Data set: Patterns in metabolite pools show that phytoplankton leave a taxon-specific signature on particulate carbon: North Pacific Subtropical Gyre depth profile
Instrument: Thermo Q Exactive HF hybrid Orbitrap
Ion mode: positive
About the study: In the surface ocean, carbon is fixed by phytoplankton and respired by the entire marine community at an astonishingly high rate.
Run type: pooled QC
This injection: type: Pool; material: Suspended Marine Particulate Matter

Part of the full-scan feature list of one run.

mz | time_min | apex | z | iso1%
111.021 | 13.35 | 1.5e5 | - | -
830.087 | 13.38 | 2.9e4 | 2 | 64
841.078 | 13.38 | 2.1e4 | 1 | 42
838.600 | 13.39 | 4.3e4 | 2 | 96
216.096 | 13.39 | 3.9e4 | - | -
156.991 | 13.39 | 4.2e4 | - | -
131.035 | 13.40 | 2.2e4 | - | -
124.041 | 13.40 | 2.1e4 | - | -
340.394 | 13.40 | 2.0e4 | 1 | 26
841.580 | 13.41 | 1.9e4 | - | -
216.096 | 13.42 | 3.7e4 | - | -
156.991 | 13.46 | 4.4e4 | - | -
867.621 | 13.47 | 3.1e4 | 2 | 110
131.035 | 13.47 | 2.3e4 | - | -
156.991 | 13.48 | 4.1e4 | - | -
340.358 | 13.52 | 2.6e4 | 1 | 27
131.035 | 13.52 | 2.3e4 | - | -
419.316 | 13.53 | 4.5e4 | 1 | 28
156.991 | 13.57 | 3.8e4 | - | -
435.411 | 13.60 | 7.6e4 | 1 | 31
216.096 | 13.60 | 3.0e4 | - | -
131.035 | 13.62 | 2.0e4 | - | -
156.991 | 13.65 | 3.8e4 | - | -
388.358 | 13.65 | 1.8e4 | - | -
124.041 | 13.66 | 2.1e4 | - | -
702.214 | 13.70 | 4.6e4 | 1 | 55
131.035 | 13.74 | 2.5e4 | - | -
131.035 | 13.78 | 1.9e4 | - | -
124.041 | 13.78 | 1.9e4 | - | -
111.021 | 13.82 | 1.2e5 | - | -
477.294 | 13.82 | 6.7e4 | 1 | 27
494.320 | 13.82 | 3.1e4 | - | -
390.337 | 13.82 | 2.1e4 | 1 | 36
156.991 | 13.85 | 3.8e4 | - | -
131.035 | 13.85 | 1.9e4 | - | -
114.559 | 13.86 | 1.7e4 | - | -
434.371 | 13.87 | 2.3e4 | 1 | 25
124.041 | 13.87 | 2.0e4 | - | -
111.021 | 13.88 | 1.2e5 | - | -
447.347 | 13.90 | 1.5e5 | 1 | 30
531.409 | 13.90 | 1.1e5 | 1 | 33
111.021 | 13.92 | 1.1e5 | - | -
131.035 | 13.92 | 1.9e4 | - | -
216.096 | 13.95 | 3.0e4 | - | -
131.035 | 14.01 | 2.0e4 | - | -
509.505 | 14.06 | 4.7e4 | 1 | 36
394.405 | 14.06 | 3.6e4 | 1 | 29
111.021 | 14.08 | 8.9e4 | - | -
156.991 | 14.10 | 3.0e4 | - | -
368.425 | 14.11 | 1.2e5 | 1 | 25
124.041 | 14.15 | 1.7e4 | - | -
184.030 | 14.15 | 1.7e4 | - | -
776.233 | 14.17 | 3.3e4 | - | -
777.234 | 14.17 | 2.7e4 | 1 | 59
131.035 | 14.17 | 1.7e4 | - | -
436.415 | 14.19 | 7.4e4 | 1 | 35
453.421 | 14.19 | 5.4e4 | 1 | 26
434.405 | 14.19 | 2.9e4 | - | -
537.536 | 14.22 | 2.9e4 | 1 | 41
418.368 | 14.23 | 1.8e4 | 1 | 27
216.096 | 14.29 | 2.8e4 | - | -
536.166 | 14.30 | 6.6e4 | 1 | 38
111.021 | 14.31 | 1.0e5 | - | -
131.035 | 14.31 | 1.7e4 | - | -
216.095 | 14.33 | 2.9e4 | - | -
131.035 | 14.43 | 1.8e4 | - | -
543.544 | 14.44 | 1.4e5 | 1 | 33
559.518 | 14.44 | 9.9e4 | 1 | 36
582.594 | 14.44 | 7.5e4 | 1 | 37
216.096 | 14.48 | 2.8e4 | - | -
111.021 | 14.51 | 9.1e4 | - | -
850.252 | 14.57 | 2.8e4 | 1 | 83
216.095 | 14.61 | 2.8e4 | - | -
520.437 | 14.65 | 4.1e4 | 1 | 33
515.414 | 14.66 | 5.7e4 | 1 | 29
532.440 | 14.66 | 3.7e4 | 1 | 36
537.395 | 14.66 | 2.4e4 | 1 | 26
560.471 | 14.66 | 2.0e4 | 1 | 31
521.422 | 14.66 | 1.7e4 | - | -
216.096 | 14.67 | 2.7e4 | - | -
131.035 | 14.72 | 1.7e4 | - | -
111.021 | 14.76 | 8.1e4 | - | -
610.185 | 14.78 | 3.6e4 | 1 | 49
216.095 | 14.78 | 2.6e4 | - | -
571.576 | 14.80 | 1.3e5 | 1 | 37
587.549 | 14.80 | 9.5e4 | 1 | 38
610.625 | 14.80 | 8.2e4 | 1 | 40
708.512 | 14.92 | 1.8e5 | 1 | 48
680.481 | 14.92 | 8.4e4 | 1 | 42
685.436 | 14.92 | 3.0e4 | 1 | 48
763.518 | 14.92 | 2.5e4 | 1 | 57
706.496 | 14.92 | 1.8e4 | 1 | 40
762.559 | 14.93 | 2.1e4 | 1 | 44
216.096 | 14.99 | 3.5e4 | - | -
111.021 | 15.01 | 7.8e4 | - | -
216.096 | 15.01 | 3.6e4 | - | -
104.037 | 15.02 | 4.8e4 | - | -
593.599 | 15.14 | 1.9e5 | 1 | 43
599.607 | 15.14 | 2.7e4 | 1 | 45
615.581 | 15.14 | 2.5e4 | 1 | 36
638.657 | 15.15 | 2.4e4 | 1 | 46
216.096 | 15.16 | 3.2e4 | - | -
684.204 | 15.18 | 2.3e4 | 1 | 60
216.095 | 15.32 | 2.5e4 | - | -
178.123 | 15.39 | 2.7e4 | - | -
105.045 | 15.43 | 8.4e4 | - | -
216.096 | 15.43 | 3.9e4 | - | -
152.057 | 15.44 | 1.9e4 | - | -
216.096 | 15.70 | 2.8e4 | - | -
216.095 | 15.90 | 2.5e4 | - | -
354.932 | 16.26 | 2.4e4 | - | -
223.989 | 16.29 | 1.5e5 | - | -
266.158 | 16.29 | 1.8e4 | - | -
216.096 | 16.30 | 3.0e4 | - | -
216.095 | 16.37 | 2.7e4 | - | -
224.989 | 16.41 | 1.7e4 | - | -
216.096 | 16.59 | 2.6e4 | - | -
118.087 | 16.59 | 2.0e4 | - | -
110.522 | 16.72 | 2.0e4 | - | -
216.096 | 16.74 | 2.2e4 | - | -
110.522 | 16.77 | 2.2e4 | - | -
216.096 | 16.78 | 2.2e4 | - | -
110.522 | 16.91 | 2.1e4 | - | -
247.167 | 16.93 | 4.4e4 | - | -
216.096 | 16.94 | 1.8e4 | - | -
110.522 | 17.00 | 1.9e4 | - | -
123.092 | 17.07 | 4.5e4 | - | -
110.522 | 17.08 | 2.4e4 | - | -
102.128 | 17.11 | 2.8e4 | - | -
216.096 | 17.11 | 2.0e4 | - | -
110.522 | 17.12 | 2.2e4 | - | -
231.124 | 17.13 | 1.7e4 | - | -
165.114 | 17.14 | 2.6e4 | - | -
209.201 | 17.15 | 2.7e4 | - | -
150.128 | 17.21 | 2.3e4 | - | -
110.522 | 17.34 | 2.3e4 | - | -
143.082 | 17.39 | 2.1e4 | - | -
144.102 | 17.49 | 2.2e4 | - | -
225.196 | 17.52 | 7.0e4 | 1 | 15
109.023 | 17.61 | 4.2e4 | - | -
130.533 | 17.63 | 1.3e5 | - | -
205.017 | 17.65 | 1.2e5 | - | -
169.977 | 17.66 | 2.9e4 | - | -
249.111 | 17.66 | 4.8e4 | 1 | 10
98.513 | 17.66 | 3.2e4 | - | -
443.335 | 17.66 | 2.3e4 | 1 | 26
113.964 | 17.66 | 1.9e4 | - | -
200.147 | 17.67 | 2.0e5 | - | -
110.522 | 17.67 | 5.1e4 | - | -
132.531 | 17.67 | 4.5e4 | - | -
104.107 | 17.69 | 5.3e4 | - | -
457.350 | 17.70 | 2.4e4 | 1 | 26
610.625 | 17.71 | 3.0e4 | - | -
181.015 | 17.77 | 3.7e4 | - | -
708.512 | 17.88 | 2.8e4 | 1 | 65
217.105 | 17.88 | 5.7e4 | 1 | 10
204.053 | 17.89 | 2.5e4 | - | -
559.382 | 17.89 | 1.9e4 | 1 | 41
554.427 | 17.90 | 1.9e4 | - | -
413.324 | 17.90 | 1.8e4 | - | -
550.629 | 17.91 | 2.3e4 | 1 | 41
94.066 | 17.92 | 1.9e5 | - | -
131.534 | 17.93 | 1.1e5 | - | -
141.984 | 17.93 | 2.5e4 | - | -
112.018 | 17.93 | 4.3e4 | - | -
210.088 | 17.93 | 3.9e4 | - | -
138.995 | 17.93 | 1.7e4 | - | -
427.303 | 17.94 | 3.1e4 | - | -
582.594 | 17.94 | 3.1e4 | - | -
383.277 | 17.94 | 2.3e4 | - | -
111.021 | 17.95 | 1.2e5 | - | -
139.988 | 17.95 | 6.6e4 | - | -
226.035 | 17.95 | 4.4e4 | - | -
329.157 | 17.95 | 3.5e4 | - | -
614.412 | 17.95 | 2.1e4 | - | -
735.451 | 17.95 | 2.0e4 | - | -
440.286 | 17.95 | 2.0e4 | - | -
559.518 | 17.95 | 1.8e4 | 1 | 39
510.401 | 17.95 | 1.7e4 | - | -
730.495 | 17.95 | 1.7e4 | - | -
144.982 | 17.96 | 2.6e5 | - | -
146.980 | 17.96 | 1.1e5 | 1 | 5
387.199 | 17.96 | 5.3e4 | - | -
309.131 | 17.96 | 3.7e4 | - | -
425.288 | 17.96 | 3.4e4 | - | -
561.325 | 17.96 | 3.0e4 | - | -
619.367 | 17.96 | 2.6e4 | 1 | 34
515.356 | 17.96 | 2.6e4 | 1 | 31
399.308 | 17.96 | 2.3e4 | - | -
498.328 | 17.96 | 2.2e4 | - | -
189.077 | 17.99 | 2.3e4 | - | -
171.100 | 17.99 | 2.0e4 | - | -
